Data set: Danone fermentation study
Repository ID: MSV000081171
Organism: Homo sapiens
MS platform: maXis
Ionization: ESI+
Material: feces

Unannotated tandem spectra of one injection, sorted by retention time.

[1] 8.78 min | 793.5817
x:117.091 rel:999, x:175.132 rel:894, x:233.176 rel:622, x:204.154 rel:473, x:262.199 rel:330, x:291.217 rel:278, x:195.148 rel:248, x:791.566 rel:244, x:99.078 rel:208, x:87.042 rel:190, x:115.072 rel:186, x:349.257 rel:181, x:157.122 rel:170, x:101.095 rel:166, x:337.105 rel:148, x:137.103 rel:136, x:789.509 rel:118, x:793.582 rel:104, x:792.043 rel:94, x:789.581 rel:93, x:235.186 rel:87, x:117.070 rel:84, x:399.318 rel:75, x:146.113 rel:72, x:599.427 rel:69, x:291.717 rel:68, x:350.266 rel:68, x:790.544 rel:68, x:159.139 rel:67, x:791.047 rel:67, x:791.480 rel:67, x:158.127 rel:66, x:108.083 rel:64, x:366.135 rel:64, x:320.241 rel:63, x:231.152 rel:60

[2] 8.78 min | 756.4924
x:756.491 rel:999, x:337.105 rel:511, x:754.014 rel:327, x:754.523 rel:323, x:338.114 rel:117, x:87.042 rel:105, x:753.487 rel:67, x:117.090 rel:57, x:229.151 rel:56, x:733.492 rel:55, x:753.529 rel:54, x:101.058 rel:47, x:734.004 rel:46, x:200.124 rel:35, x:81.030 rel:34, x:287.184 rel:33, x:753.587 rel:33, x:753.962 rel:32, x:411.366 rel:31, x:734.510 rel:30, x:365.129 rel:29, x:413.275 rel:29, x:316.213 rel:29, x:754.952 rel:28, x:203.125 rel:27, x:145.084 rel:26, x:481.309 rel:26, x:517.378 rel:26, x:598.529 rel:25, x:227.124 rel:25, x:258.160 rel:25, x:752.473 rel:24, x:228.134 rel:23, x:341.196 rel:23, x:719.526 rel:23, x:710.506 rel:23

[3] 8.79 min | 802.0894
x:117.090 rel:999, x:244.165 rel:625, x:175.132 rel:502, x:115.074 rel:487, x:99.078 rel:484, x:186.124 rel:426, x:215.143 rel:412, x:505.336 rel:386, x:273.187 rel:365, x:563.375 rel:364, x:447.294 rel:359, x:233.175 rel:353, x:800.538 rel:346, x:621.417 rel:345, x:389.254 rel:328, x:302.206 rel:304, x:795.543 rel:295, x:679.465 rel:284, x:291.217 rel:272, x:157.121 rel:225, x:101.095 rel:210, x:81.030 rel:205, x:331.228 rel:197, x:737.509 rel:188, x:313.196 rel:182, x:331.209 rel:175, x:118.093 rel:171, x:506.338 rel:166, x:108.085 rel:163, x:360.255 rel:140, x:796.535 rel:133, x:349.258 rel:132, x:564.384 rel:129, x:503.312 rel:119, x:87.044 rel:117, x:799.509 rel:111

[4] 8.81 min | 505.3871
x:505.387 rel:999, x:503.282 rel:116, x:503.383 rel:43, x:121.029 rel:17, x:137.059 rel:16, x:353.301 rel:15, x:221.117 rel:15, x:266.913 rel:14, x:141.024 rel:14, x:190.999 rel:14, x:365.138 rel:14, x:429.374 rel:14, x:500.767 rel:13, x:431.254 rel:12, x:485.409 rel:12, x:290.155 rel:12, x:322.259 rel:12, x:377.174 rel:12, x:125.043 rel:11, x:93.066 rel:11, x:267.166 rel:11, x:446.808 rel:11, x:251.121 rel:11, x:484.842 rel:11, x:107.084 rel:10, x:163.150 rel:10, x:450.832 rel:10, x:467.367 rel:10, x:488.242 rel:10, x:337.085 rel:10, x:408.065 rel:9, x:457.265 rel:9, x:503.146 rel:9, x:151.102 rel:9, x:191.148 rel:9

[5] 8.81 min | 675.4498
x:675.449 rel:999, x:365.136 rel:886, x:673.469 rel:697, x:337.103 rel:588, x:235.159 rel:140, x:673.411 rel:133, x:366.138 rel:121, x:672.972 rel:108, x:633.460 rel:105, x:672.488 rel:95, x:157.122 rel:87, x:672.448 rel:82, x:538.524 rel:73, x:117.089 rel:70, x:391.245 rel:70, x:652.433 rel:63, x:396.931 rel:61, x:153.093 rel:60, x:99.081 rel:58, x:175.994 rel:58, x:357.276 rel:55, x:273.202 rel:53, x:601.445 rel:49, x:672.092 rel:49, x:188.004 rel:47, x:225.208 rel:47, x:391.215 rel:47, x:501.279 rel:47, x:671.468 rel:47, x:101.069 rel:46, x:102.069 rel:46, x:178.121 rel:46

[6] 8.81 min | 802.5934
x:215.145 rel:999, x:117.090 rel:959, x:273.186 rel:839, x:175.130 rel:759, x:233.174 rel:749, x:244.166 rel:651, x:800.534 rel:635, x:99.079 rel:564, x:447.291 rel:530, x:621.420 rel:467, x:737.499 rel:421, x:186.124 rel:419, x:563.372 rel:408, x:302.207 rel:396, x:801.040 rel:393, x:115.074 rel:391, x:331.229 rel:383, x:679.460 rel:381, x:389.247 rel:329, x:101.094 rel:318, x:505.336 rel:308, x:360.251 rel:298, x:313.196 rel:259, x:291.222 rel:255, x:445.268 rel:238, x:795.553 rel:221, x:793.525 rel:210, x:157.122 rel:205, x:159.137 rel:203, x:738.503 rel:193, x:176.139 rel:184, x:619.405 rel:171, x:302.706 rel:169, x:640.549 rel:158, x:214.136 rel:151, x:503.315 rel:150

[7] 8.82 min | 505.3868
x:505.387 rel:999, x:503.284 rel:158, x:503.366 rel:61, x:503.430 rel:34, x:503.151 rel:34, x:99.040 rel:32, x:117.090 rel:30, x:502.308 rel:28, x:175.116 rel:26, x:211.170 rel:22, x:502.397 rel:19, x:202.117 rel:18, x:413.339 rel:18, x:490.787 rel:18, x:503.221 rel:18, x:376.077 rel:18, x:479.362 rel:18, x:174.105 rel:17, x:457.282 rel:17, x:133.100 rel:15, x:119.086 rel:15, x:161.130 rel:15, x:215.036 rel:15, x:221.148 rel:15, x:193.191 rel:14, x:205.186 rel:14, x:451.203 rel:14, x:494.777 rel:14, x:137.094 rel:13, x:254.253 rel:13, x:337.104 rel:13, x:426.981 rel:13, x:502.356 rel:13, x:135.071 rel:13, x:137.058 rel:13, x:350.314 rel:13

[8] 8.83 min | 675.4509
x:675.450 rel:999, x:365.134 rel:635, x:673.470 rel:496, x:337.103 rel:426, x:157.124 rel:187, x:81.029 rel:151, x:417.224 rel:114, x:672.949 rel:107, x:366.140 rel:106, x:652.935 rel:98, x:99.080 rel:81, x:264.188 rel:80, x:671.509 rel:77, x:161.133 rel:68, x:264.162 rel:64, x:357.283 rel:63, x:177.112 rel:62, x:115.073 rel:59, x:233.168 rel:56, x:515.345 rel:56, x:243.095 rel:55, x:631.421 rel:55, x:652.449 rel:55, x:117.087 rel:54, x:293.200 rel:52, x:631.391 rel:52, x:661.628 rel:52, x:269.248 rel:51, x:672.453 rel:51, x:404.236 rel:50, x:672.332 rel:50, x:217.207 rel:49, x:283.267 rel:49, x:652.372 rel:47, x:247.132 rel:46, x:244.170 rel:45

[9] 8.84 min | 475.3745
x:475.375 rel:999, x:473.362 rel:740, x:191.104 rel:267, x:472.322 rel:80, x:365.171 rel:70, x:97.065 rel:52, x:192.108 rel:46, x:219.197 rel:46, x:122.084 rel:44, x:337.104 rel:44, x:421.224 rel:43, x:309.100 rel:42, x:465.319 rel:39, x:439.418 rel:37, x:209.112 rel:35, x:473.284 rel:35, x:93.066 rel:34, x:135.120 rel:34, x:103.039 rel:32, x:127.032 rel:32, x:210.083 rel:32, x:213.096 rel:31, x:190.907 rel:30, x:149.099 rel:28, x:298.174 rel:28, x:375.420 rel:28, x:133.083 rel:27, x:155.064 rel:27, x:156.111 rel:27, x:247.187 rel:27, x:255.072 rel:27, x:455.414 rel:27, x:459.381 rel:27, x:148.124 rel:26, x:205.109 rel:26, x:337.233 rel:26

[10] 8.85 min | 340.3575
x:340.357 rel:999, x:338.108 rel:143, x:338.342 rel:82, x:163.074 rel:33, x:303.302 rel:15, x:321.318 rel:13, x:97.103 rel:12, x:105.032 rel:11, x:191.972 rel:10, x:100.079 rel:10, x:254.244 rel:9, x:111.082 rel:9, x:284.285 rel:9, x:249.257 rel:9, x:175.109 rel:8, x:198.172 rel:8, x:293.710 rel:8, x:308.863 rel:8, x:85.100 rel:8, x:295.041 rel:7, x:296.080 rel:7, x:186.178 rel:7, x:125.127 rel:7, x:323.768 rel:7, x:97.060 rel:7, x:113.903 rel:7, x:80.940 rel:6, x:82.070 rel:6, x:323.166 rel:6, x:95.083 rel:6, x:125.092 rel:6, x:214.224 rel:6, x:228.233 rel:6

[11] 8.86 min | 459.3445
x:459.344 rel:999, x:457.399 rel:198, x:457.286 rel:137, x:457.312 rel:108, x:456.413 rel:83, x:146.096 rel:81, x:149.126 rel:74, x:125.094 rel:67, x:185.150 rel:65, x:186.093 rel:59, x:285.189 rel:59, x:177.139 rel:54, x:295.299 rel:54, x:421.452 rel:54, x:80.948 rel:47, x:177.161 rel:45, x:234.231 rel:45, x:296.213 rel:45, x:300.084 rel:45, x:174.101 rel:43, x:396.385 rel:43, x:410.720 rel:43, x:420.154 rel:43, x:318.092 rel:40, x:407.165 rel:40, x:178.868 rel:38, x:439.385 rel:38, x:410.227 rel:36

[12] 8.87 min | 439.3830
x:439.379 rel:999, x:95.084 rel:77, x:109.096 rel:61, x:186.227 rel:59, x:421.385 rel:48, x:337.285 rel:45, x:121.101 rel:42, x:351.296 rel:42, x:163.148 rel:40, x:133.098 rel:39, x:437.228 rel:39, x:89.059 rel:37, x:255.216 rel:36, x:147.114 rel:34, x:161.122 rel:33, x:181.116 rel:31, x:327.306 rel:29, x:138.091 rel:28, x:119.088 rel:27, x:199.152 rel:27, x:163.179 rel:26, x:145.097 rel:25, x:159.117 rel:25, x:177.172 rel:25, x:372.011 rel:25, x:401.339 rel:25, x:272.250 rel:24, x:150.127 rel:23, x:397.250 rel:23, x:155.099 rel:22, x:203.174 rel:22, x:207.169 rel:22, x:292.130 rel:22, x:398.310 rel:22, x:101.068 rel:21, x:194.987 rel:21

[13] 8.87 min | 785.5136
x:785.518 rel:999, x:783.036 rel:444, x:783.540 rel:408, x:87.042 rel:222, x:783.492 rel:115, x:762.507 rel:106, x:229.140 rel:88, x:365.135 rel:81, x:175.133 rel:63, x:763.020 rel:57, x:764.504 rel:57, x:781.513 rel:56, x:203.128 rel:49, x:366.140 rel:44, x:99.080 rel:41, x:81.030 rel:39, x:117.088 rel:34, x:258.154 rel:34, x:768.599 rel:32, x:148.001 rel:32, x:447.333 rel:31, x:210.139 rel:29, x:235.165 rel:29, x:337.110 rel:29, x:287.178 rel:28, x:465.289 rel:27, x:503.295 rel:27, x:737.491 rel:27, x:782.876 rel:26, x:764.569 rel:25, x:284.725 rel:24, x:473.294 rel:24, x:507.367 rel:24, x:275.206 rel:24, x:445.232 rel:24, x:719.552 rel:23

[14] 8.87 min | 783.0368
x:783.039 rel:999, x:87.042 rel:525, x:780.553 rel:372, x:781.060 rel:316, x:762.517 rel:304, x:779.529 rel:276, x:117.091 rel:220, x:233.171 rel:177, x:365.137 rel:166, x:101.093 rel:160, x:258.172 rel:129, x:763.510 rel:118, x:229.133 rel:115, x:779.446 rel:108, x:200.120 rel:100, x:762.998 rel:96, x:203.133 rel:94, x:295.854 rel:88, x:261.960 rel:86, x:175.134 rel:84, x:739.509 rel:82, x:251.117 rel:81, x:316.201 rel:81, x:87.025 rel:79, x:475.270 rel:79, x:185.116 rel:76, x:261.104 rel:76, x:779.342 rel:76

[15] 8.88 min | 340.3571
x:340.357 rel:999, x:338.107 rel:151, x:338.343 rel:84, x:163.075 rel:23, x:88.074 rel:20, x:321.319 rel:19, x:105.032 rel:17, x:102.089 rel:13, x:130.122 rel:12, x:85.098 rel:12, x:338.305 rel:11, x:83.083 rel:9, x:322.313 rel:9, x:124.942 rel:8, x:167.147 rel:8, x:114.091 rel:7, x:208.196 rel:7, x:195.116 rel:6, x:302.274 rel:6, x:138.129 rel:6, x:282.020 rel:6, x:98.065 rel:6, x:163.150 rel:6, x:116.104 rel:5, x:302.135 rel:5, x:177.164 rel:5

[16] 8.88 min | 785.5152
x:785.515 rel:999, x:783.039 rel:378, x:783.539 rel:313, x:87.043 rel:288, x:763.013 rel:106, x:762.515 rel:94, x:81.030 rel:41, x:88.047 rel:38, x:487.329 rel:35, x:782.549 rel:33, x:733.990 rel:32, x:365.134 rel:30, x:175.133 rel:30, x:781.428 rel:30, x:117.090 rel:29, x:255.154 rel:28, x:302.207 rel:26, x:737.476 rel:26, x:591.360 rel:25, x:203.130 rel:25, x:258.160 rel:25, x:763.484 rel:25, x:101.095 rel:24, x:200.120 rel:24, x:366.133 rel:23, x:445.231 rel:22, x:316.212 rel:21, x:624.549 rel:21, x:268.179 rel:19, x:457.267 rel:19, x:399.230 rel:19, x:733.482 rel:19, x:475.314 rel:19, x:287.182 rel:18

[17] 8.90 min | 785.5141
x:785.518 rel:999, x:783.537 rel:340, x:783.038 rel:335, x:87.043 rel:188, x:762.516 rel:61, x:781.567 rel:41, x:117.090 rel:30, x:365.134 rel:28, x:733.482 rel:25, x:258.163 rel:22, x:81.029 rel:22, x:782.582 rel:20, x:764.015 rel:20, x:763.009 rel:20, x:101.072 rel:19, x:229.150 rel:19, x:515.309 rel:18, x:316.209 rel:18, x:417.256 rel:18, x:200.121 rel:17, x:734.496 rel:17, x:782.484 rel:16, x:203.125 rel:16, x:783.161 rel:16, x:782.071 rel:15, x:345.730 rel:15, x:115.075 rel:15, x:88.045 rel:14, x:782.869 rel:14, x:592.385 rel:13, x:589.352 rel:13, x:175.132 rel:13, x:145.095 rel:12, x:697.546 rel:12

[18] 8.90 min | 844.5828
x:844.585 rel:999, x:842.604 rel:255, x:842.101 rel:188, x:117.089 rel:93, x:841.592 rel:91, x:808.000 rel:58, x:365.134 rel:48, x:840.563 rel:26, x:233.175 rel:25, x:621.409 rel:25, x:115.073 rel:23, x:175.138 rel:22, x:227.199 rel:21, x:531.373 rel:21, x:815.574 rel:21, x:841.084 rel:20, x:447.292 rel:20, x:81.030 rel:19, x:215.166 rel:19, x:679.458 rel:18, x:186.124 rel:18, x:131.031 rel:17, x:389.248 rel:17, x:795.545 rel:17, x:427.280 rel:17, x:273.185 rel:16, x:597.413 rel:16, x:331.245 rel:16, x:842.237 rel:15, x:841.913 rel:15, x:273.156 rel:14, x:505.326 rel:14, x:719.485 rel:14, x:840.894 rel:14, x:539.364 rel:14, x:833.596 rel:14

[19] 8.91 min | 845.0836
x:845.087 rel:999, x:842.602 rel:187, x:842.104 rel:173, x:843.108 rel:76, x:117.090 rel:58, x:808.013 rel:40, x:505.333 rel:34, x:841.634 rel:32, x:841.585 rel:30, x:679.454 rel:27, x:215.140 rel:25, x:175.127 rel:24, x:563.382 rel:24, x:447.297 rel:22, x:302.205 rel:21, x:621.420 rel:19, x:331.735 rel:16, x:81.031 rel:16, x:176.136 rel:15, x:233.178 rel:15, x:841.085 rel:15, x:833.590 rel:14, x:841.901 rel:14, x:835.587 rel:13, x:273.185 rel:12, x:735.494 rel:12, x:331.230 rel:11, x:93.015 rel:11, x:737.501 rel:11, x:244.159 rel:10, x:842.440 rel:10, x:795.548 rel:10, x:387.237 rel:9, x:841.231 rel:9, x:843.333 rel:9

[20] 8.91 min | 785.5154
x:785.514 rel:999, x:783.034 rel:311, x:783.537 rel:267, x:87.043 rel:179, x:762.513 rel:70, x:763.009 rel:57, x:781.561 rel:42, x:203.126 rel:41, x:763.481 rel:37, x:117.089 rel:31, x:783.854 rel:26, x:365.133 rel:21, x:81.031 rel:21, x:399.235 rel:20, x:175.137 rel:20, x:781.474 rel:20, x:782.521 rel:20, x:345.216 rel:19, x:145.087 rel:18, x:319.212 rel:17, x:739.505 rel:17, x:733.487 rel:16, x:152.075 rel:16, x:545.365 rel:16, x:204.130 rel:16, x:707.460 rel:15, x:705.433 rel:15, x:783.359 rel:14, x:781.932 rel:14, x:287.186 rel:13, x:429.282 rel:13, x:781.312 rel:13, x:649.398 rel:13

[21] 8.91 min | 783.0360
x:783.033 rel:999, x:87.042 rel:915, x:203.130 rel:226, x:780.560 rel:219, x:781.060 rel:203, x:762.510 rel:198, x:763.026 rel:154, x:779.523 rel:151, x:781.526 rel:146, x:81.029 rel:126, x:117.090 rel:107, x:175.133 rel:96, x:417.239 rel:80, x:261.170 rel:79, x:285.222 rel:75, x:200.123 rel:69, x:764.033 rel:66, x:341.193 rel:61, x:573.359 rel:60, x:255.151 rel:58, x:733.506 rel:58, x:247.839 rel:56, x:307.186 rel:55, x:744.860 rel:55, x:233.171 rel:54, x:475.300 rel:53, x:704.468 rel:51, x:763.506 rel:51, x:766.495 rel:51, x:313.202 rel:50, x:705.446 rel:50, x:261.228 rel:49

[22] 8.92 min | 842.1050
x:842.106 rel:999, x:117.090 rel:368, x:839.635 rel:292, x:175.130 rel:218, x:840.124 rel:165, x:389.258 rel:164, x:737.519 rel:161, x:679.461 rel:156, x:563.372 rel:148, x:839.556 rel:146, x:99.077 rel:145, x:273.184 rel:140, x:233.170 rel:135, x:621.401 rel:131, x:795.552 rel:115, x:505.333 rel:114, x:186.124 rel:110, x:833.600 rel:109, x:331.211 rel:108, x:157.121 rel:99, x:291.216 rel:99, x:429.285 rel:96, x:215.143 rel:93, x:81.030 rel:92, x:115.073 rel:92, x:834.098 rel:91, x:244.158 rel:90, x:447.303 rel:90, x:840.570 rel:88, x:622.428 rel:86, x:838.627 rel:85, x:838.561 rel:83

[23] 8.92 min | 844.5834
x:844.582 rel:999, x:842.604 rel:209, x:842.105 rel:206, x:117.090 rel:42, x:841.578 rel:37, x:175.132 rel:37, x:808.005 rel:29, x:215.146 rel:25, x:621.421 rel:25, x:505.338 rel:24, x:186.123 rel:21, x:737.502 rel:20, x:679.465 rel:20, x:233.174 rel:17, x:244.165 rel:16, x:447.295 rel:16, x:834.583 rel:15, x:795.542 rel:15, x:273.184 rel:14, x:841.900 rel:13, x:840.629 rel:11, x:291.217 rel:11, x:563.376 rel:10, x:81.030 rel:10, x:841.230 rel:10, x:833.593 rel:9, x:371.241 rel:9, x:719.490 rel:9, x:365.136 rel:9, x:331.222 rel:9, x:389.254 rel:9, x:738.505 rel:8, x:99.080 rel:8, x:302.208 rel:8, x:115.077 rel:8, x:206.138 rel:8

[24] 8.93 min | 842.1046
x:842.107 rel:999, x:117.089 rel:414, x:175.133 rel:257, x:839.572 rel:240, x:840.124 rel:145, x:389.251 rel:141, x:563.370 rel:137, x:215.143 rel:129, x:447.292 rel:125, x:621.428 rel:124, x:99.080 rel:110, x:840.561 rel:107, x:233.171 rel:104, x:679.464 rel:102, x:619.399 rel:96, x:371.240 rel:90, x:795.552 rel:89, x:603.408 rel:81, x:244.166 rel:79, x:503.321 rel:74, x:390.255 rel:72, x:273.199 rel:70, x:445.280 rel:66, x:622.434 rel:62, x:302.206 rel:62, x:505.324 rel:61, x:273.162 rel:59, x:186.125 rel:58, x:429.288 rel:58, x:227.201 rel:57, x:737.477 rel:57, x:81.029 rel:55

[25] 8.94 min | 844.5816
x:844.582 rel:999, x:842.605 rel:219, x:842.103 rel:209, x:117.089 rel:38, x:175.132 rel:29, x:841.578 rel:22, x:679.457 rel:20, x:447.294 rel:20, x:807.999 rel:20, x:563.373 rel:19, x:389.253 rel:18, x:99.078 rel:18, x:737.505 rel:16, x:233.174 rel:16, x:795.549 rel:16, x:215.144 rel:15, x:273.185 rel:15, x:244.172 rel:15, x:841.101 rel:14, x:186.123 rel:14, x:505.345 rel:13, x:833.597 rel:12, x:621.421 rel:12, x:622.433 rel:11, x:81.029 rel:11, x:840.607 rel:11, x:841.243 rel:11, x:291.218 rel:11, x:313.191 rel:10, x:834.096 rel:10, x:101.095 rel:9, x:302.708 rel:8, x:360.250 rel:8, x:842.976 rel:8, x:448.289 rel:8, x:738.488 rel:7

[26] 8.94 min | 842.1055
x:842.107 rel:999, x:117.088 rel:225, x:233.174 rel:159, x:389.246 rel:135, x:505.338 rel:135, x:795.548 rel:130, x:737.504 rel:125, x:81.029 rel:121, x:840.126 rel:117, x:563.373 rel:114, x:447.294 rel:111, x:839.604 rel:109, x:175.131 rel:100, x:679.459 rel:83, x:621.415 rel:74, x:115.073 rel:73, x:157.122 rel:65, x:738.496 rel:54, x:833.594 rel:53, x:244.168 rel:52, x:331.214 rel:51, x:840.565 rel:51, x:429.292 rel:50, x:834.589 rel:50, x:159.135 rel:49, x:302.228 rel:49, x:796.570 rel:46, x:215.146 rel:44, x:677.436 rel:44, x:506.334 rel:44, x:564.371 rel:42, x:273.188 rel:41

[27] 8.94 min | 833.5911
x:117.090 rel:999, x:175.132 rel:512, x:186.123 rel:424, x:233.173 rel:363, x:244.167 rel:362, x:101.094 rel:325, x:273.187 rel:310, x:447.293 rel:310, x:331.228 rel:287, x:215.145 rel:276, x:115.074 rel:238, x:563.372 rel:216, x:157.120 rel:212, x:389.251 rel:182, x:505.340 rel:177, x:679.466 rel:169, x:81.030 rel:169, x:299.731 rel:163, x:157.102 rel:158, x:87.043 rel:157, x:302.207 rel:156, x:291.214 rel:144, x:737.508 rel:143, x:829.569 rel:130, x:621.414 rel:126, x:829.628 rel:123, x:795.540 rel:122, x:680.459 rel:120, x:503.319 rel:117, x:99.079 rel:110, x:487.325 rel:109, x:831.583 rel:107, x:159.139 rel:105, x:622.422 rel:103, x:831.620 rel:100, x:564.386 rel:97

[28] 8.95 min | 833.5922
x:117.089 rel:999, x:175.132 rel:692, x:244.165 rel:644, x:215.145 rel:612, x:273.187 rel:569, x:186.124 rel:484, x:233.173 rel:437, x:157.120 rel:365, x:679.460 rel:343, x:302.206 rel:336, x:331.229 rel:320, x:99.079 rel:301, x:447.289 rel:289, x:563.380 rel:274, x:389.258 rel:245, x:505.333 rel:239, x:81.031 rel:225, x:101.095 rel:215, x:795.543 rel:212, x:291.217 rel:212, x:621.418 rel:203, x:159.137 rel:180, x:115.075 rel:174, x:737.502 rel:147, x:360.250 rel:134, x:87.043 rel:120, x:270.713 rel:119, x:561.364 rel:116, x:331.730 rel:110, x:830.061 rel:103, x:831.593 rel:101, x:652.585 rel:99, x:476.334 rel:98, x:299.728 rel:92, x:680.466 rel:91, x:735.490 rel:89

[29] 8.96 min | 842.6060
x:842.608 rel:999, x:117.089 rel:253, x:389.254 rel:193, x:621.420 rel:187, x:737.499 rel:181, x:563.379 rel:179, x:447.294 rel:167, x:175.133 rel:156, x:841.100 rel:147, x:99.077 rel:131, x:679.461 rel:109, x:505.335 rel:106, x:244.166 rel:104, x:302.206 rel:99, x:233.173 rel:84, x:157.122 rel:80, x:795.539 rel:78, x:839.640 rel:76, x:840.635 rel:76, x:115.074 rel:72, x:834.591 rel:71, x:564.371 rel:70, x:101.093 rel:69, x:331.225 rel:69, x:622.431 rel:66, x:840.570 rel:64, x:273.191 rel:61, x:738.505 rel:61, x:840.139 rel:59, x:839.579 rel:58, x:833.589 rel:58, x:215.141 rel:57, x:387.237 rel:55, x:390.253 rel:53, x:445.274 rel:51, x:661.437 rel:51

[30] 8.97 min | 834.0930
x:117.090 rel:999, x:175.132 rel:815, x:273.187 rel:676, x:186.124 rel:647, x:215.145 rel:625, x:244.165 rel:559, x:302.209 rel:496, x:233.174 rel:437, x:331.228 rel:413, x:99.079 rel:410, x:157.121 rel:344, x:115.074 rel:330, x:101.095 rel:308, x:621.416 rel:291, x:737.502 rel:287, x:679.458 rel:277, x:505.337 rel:263, x:447.292 rel:262, x:360.249 rel:247, x:563.377 rel:239, x:389.256 rel:225, x:81.029 rel:207, x:795.544 rel:198, x:118.093 rel:166, x:331.729 rel:164, x:87.043 rel:161, x:622.422 rel:148, x:830.064 rel:147, x:831.620 rel:143, x:302.709 rel:137, x:206.141 rel:135, x:272.178 rel:124, x:159.136 rel:121, x:291.218 rel:116, x:418.295 rel:110, x:796.548 rel:110

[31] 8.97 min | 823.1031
x:117.090 rel:999, x:175.133 rel:919, x:233.175 rel:677, x:204.155 rel:434, x:157.122 rel:368, x:820.582 rel:368, x:262.194 rel:347, x:115.074 rel:329, x:87.042 rel:314, x:291.218 rel:250, x:108.085 rel:246, x:820.919 rel:219, x:99.078 rel:203, x:320.235 rel:178, x:819.607 rel:157, x:349.255 rel:150, x:166.130 rel:148, x:821.581 rel:148, x:101.095 rel:138, x:137.105 rel:138, x:234.180 rel:128, x:819.567 rel:127, x:821.242 rel:119, x:159.133 rel:112, x:407.293 rel:108, x:231.160 rel:99, x:224.163 rel:98, x:483.353 rel:91, x:215.165 rel:85, x:737.511 rel:83, x:331.241 rel:82, x:447.286 rel:80, x:505.322 rel:80, x:819.277 rel:78, x:820.864 rel:77, x:195.149 rel:75

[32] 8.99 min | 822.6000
x:117.090 rel:999, x:175.131 rel:634, x:233.173 rel:604, x:115.074 rel:372, x:291.216 rel:296, x:87.042 rel:295, x:262.196 rel:278, x:349.261 rel:202, x:820.575 rel:198, x:166.129 rel:194, x:320.237 rel:191, x:157.121 rel:171, x:99.078 rel:167, x:737.499 rel:165, x:204.152 rel:149, x:108.085 rel:148, x:820.914 rel:141, x:118.093 rel:130, x:818.594 rel:125, x:291.711 rel:124, x:795.554 rel:120, x:215.149 rel:113, x:159.135 rel:110, x:525.856 rel:104, x:137.106 rel:102, x:407.297 rel:102, x:101.095 rel:100, x:292.214 rel:95, x:465.344 rel:87, x:195.153 rel:82, x:483.350 rel:81, x:389.255 rel:77, x:160.140 rel:75, x:133.083 rel:73, x:81.032 rel:69, x:229.143 rel:68

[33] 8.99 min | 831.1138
x:117.090 rel:999, x:215.145 rel:677, x:175.132 rel:672, x:273.187 rel:664, x:186.123 rel:588, x:829.557 rel:563, x:621.417 rel:544, x:244.164 rel:507, x:447.293 rel:494, x:115.074 rel:440, x:505.334 rel:393, x:233.174 rel:383, x:679.459 rel:378, x:389.251 rel:376, x:99.079 rel:332, x:737.502 rel:322, x:302.208 rel:308, x:87.042 rel:304, x:563.378 rel:304, x:331.222 rel:290, x:157.120 rel:280, x:795.548 rel:267, x:157.099 rel:252, x:159.136 rel:233, x:101.094 rel:228, x:291.218 rel:216, x:429.284 rel:178, x:828.566 rel:172, x:81.029 rel:164, x:176.139 rel:160, x:448.302 rel:159, x:360.251 rel:158, x:418.292 rel:148, x:349.263 rel:139, x:561.357 rel:138, x:272.179 rel:133

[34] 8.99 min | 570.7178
x:570.724 rel:999, x:567.571 rel:168, x:311.311 rel:138, x:312.316 rel:137, x:568.575 rel:115, x:284.287 rel:108, x:117.092 rel:87, x:99.075 rel:76, x:283.284 rel:75, x:186.121 rel:70, x:563.372 rel:68, x:157.103 rel:65, x:305.869 rel:62, x:286.858 rel:61, x:317.175 rel:58, x:302.205 rel:56, x:118.092 rel:55, x:310.311 rel:55, x:447.297 rel:54, x:503.315 rel:53, x:261.142 rel:51, x:380.246 rel:51, x:108.082 rel:49, x:279.195 rel:48, x:274.697 rel:47, x:501.180 rel:44, x:568.445 rel:43, x:387.237 rel:42, x:247.819 rel:41, x:301.315 rel:41, x:319.193 rel:41, x:549.552 rel:40

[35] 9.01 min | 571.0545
x:571.055 rel:999, x:311.311 rel:163, x:568.582 rel:102, x:283.282 rel:90, x:569.416 rel:74, x:305.872 rel:72, x:310.330 rel:69, x:567.578 rel:67, x:310.311 rel:65, x:312.312 rel:65, x:282.277 rel:64, x:319.186 rel:64, x:99.079 rel:63, x:302.214 rel:60, x:317.168 rel:59, x:568.421 rel:57, x:155.149 rel:54, x:300.304 rel:54, x:567.529 rel:51, x:568.374 rel:51, x:447.290 rel:50, x:203.096 rel:47, x:312.339 rel:47, x:240.051 rel:46, x:159.119 rel:43, x:244.168 rel:42, x:290.175 rel:42, x:417.334 rel:42, x:389.263 rel:40, x:157.102 rel:39

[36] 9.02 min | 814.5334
x:814.532 rel:999, x:812.063 rel:464, x:812.559 rel:425, x:87.043 rel:200, x:175.133 rel:116, x:791.524 rel:100, x:81.029 rel:85, x:101.095 rel:79, x:117.088 rel:71, x:792.041 rel:66, x:229.138 rel:63, x:612.917 rel:54, x:203.126 rel:50, x:811.625 rel:49, x:554.364 rel:48, x:200.120 rel:47, x:792.536 rel:46, x:475.277 rel:44, x:351.222 rel:43, x:652.598 rel:42, x:157.119 rel:42, x:415.251 rel:41, x:811.586 rel:40, x:197.115 rel:38, x:247.829 rel:38, x:603.402 rel:38, x:679.462 rel:37, x:305.873 rel:37, x:505.332 rel:37, x:261.173 rel:36, x:438.297 rel:36, x:360.215 rel:35, x:525.860 rel:35, x:244.162 rel:34, x:496.327 rel:34, x:503.320 rel:34

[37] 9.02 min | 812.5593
x:812.556 rel:999, x:87.043 rel:643, x:809.586 rel:288, x:175.132 rel:197, x:117.089 rel:195, x:791.539 rel:167, x:810.068 rel:166, x:792.033 rel:159, x:115.074 rel:151, x:233.171 rel:151, x:99.078 rel:136, x:337.100 rel:134, x:810.611 rel:134, x:438.288 rel:118, x:267.170 rel:117, x:554.861 rel:114, x:810.541 rel:114, x:496.328 rel:113, x:203.126 rel:110, x:467.811 rel:103, x:258.161 rel:101, x:81.031 rel:99, x:641.443 rel:97, x:808.558 rel:95, x:792.542 rel:94, x:287.178 rel:93, x:652.592 rel:89, x:447.285 rel:86, x:145.087 rel:85, x:158.126 rel:85, x:302.199 rel:85, x:763.012 rel:85, x:291.219 rel:81, x:157.116 rel:80, x:417.252 rel:78, x:641.936 rel:78

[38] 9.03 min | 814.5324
x:814.534 rel:999, x:812.559 rel:401, x:812.058 rel:397, x:87.043 rel:157, x:812.616 rel:99, x:791.544 rel:76, x:792.031 rel:67, x:117.088 rel:59, x:811.596 rel:57, x:258.166 rel:50, x:101.096 rel:49, x:200.122 rel:46, x:233.175 rel:46, x:337.104 rel:41, x:525.347 rel:40, x:99.079 rel:39, x:203.128 rel:39, x:467.311 rel:38, x:215.163 rel:37, x:763.017 rel:34, x:792.535 rel:32, x:175.136 rel:29, x:496.329 rel:29, x:157.125 rel:28, x:167.142 rel:28, x:197.111 rel:25, x:621.404 rel:25, x:812.461 rel:24, x:371.239 rel:24, x:810.539 rel:23, x:487.324 rel:23, x:583.383 rel:23, x:273.185 rel:22, x:363.917 rel:22, x:159.136 rel:22, x:261.168 rel:21

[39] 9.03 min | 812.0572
x:812.058 rel:999, x:87.042 rel:508, x:810.077 rel:338, x:117.090 rel:324, x:791.534 rel:311, x:175.134 rel:203, x:809.603 rel:166, x:792.020 rel:141, x:652.583 rel:123, x:101.093 rel:122, x:99.079 rel:120, x:808.591 rel:114, x:229.143 rel:96, x:159.141 rel:89, x:810.542 rel:87, x:157.123 rel:86, x:203.130 rel:79, x:81.032 rel:77, x:588.565 rel:76, x:233.170 rel:75, x:792.554 rel:75, x:809.469 rel:75, x:204.131 rel:73, x:389.246 rel:71, x:115.074 rel:67, x:341.196 rel:67, x:505.332 rel:67, x:795.539 rel:65, x:435.300 rel:63, x:808.534 rel:62, x:215.147 rel:61, x:554.362 rel:61, x:734.442 rel:60, x:116.076 rel:58, x:737.490 rel:57, x:335.097 rel:56

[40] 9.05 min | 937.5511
x:937.547 rel:999, x:935.535 rel:537, x:807.420 rel:103, x:765.564 rel:88, x:251.122 rel:66, x:881.480 rel:56, x:307.259 rel:44, x:934.675 rel:44, x:779.414 rel:42, x:806.407 rel:40, x:752.359 rel:38, x:751.354 rel:38, x:882.496 rel:36, x:934.713 rel:36, x:845.161 rel:35, x:733.424 rel:34, x:808.424 rel:34, x:935.711 rel:33, x:766.578 rel:33, x:883.498 rel:31, x:127.070 rel:30, x:619.421 rel:30, x:767.562 rel:30, x:695.306 rel:28, x:167.026 rel:26, x:335.789 rel:26, x:277.158 rel:25, x:395.095 rel:25, x:622.206 rel:25, x:705.351 rel:25, x:356.771 rel:24, x:765.466 rel:24, x:778.388 rel:24, x:171.122 rel:24, x:731.349 rel:24, x:826.433 rel:24
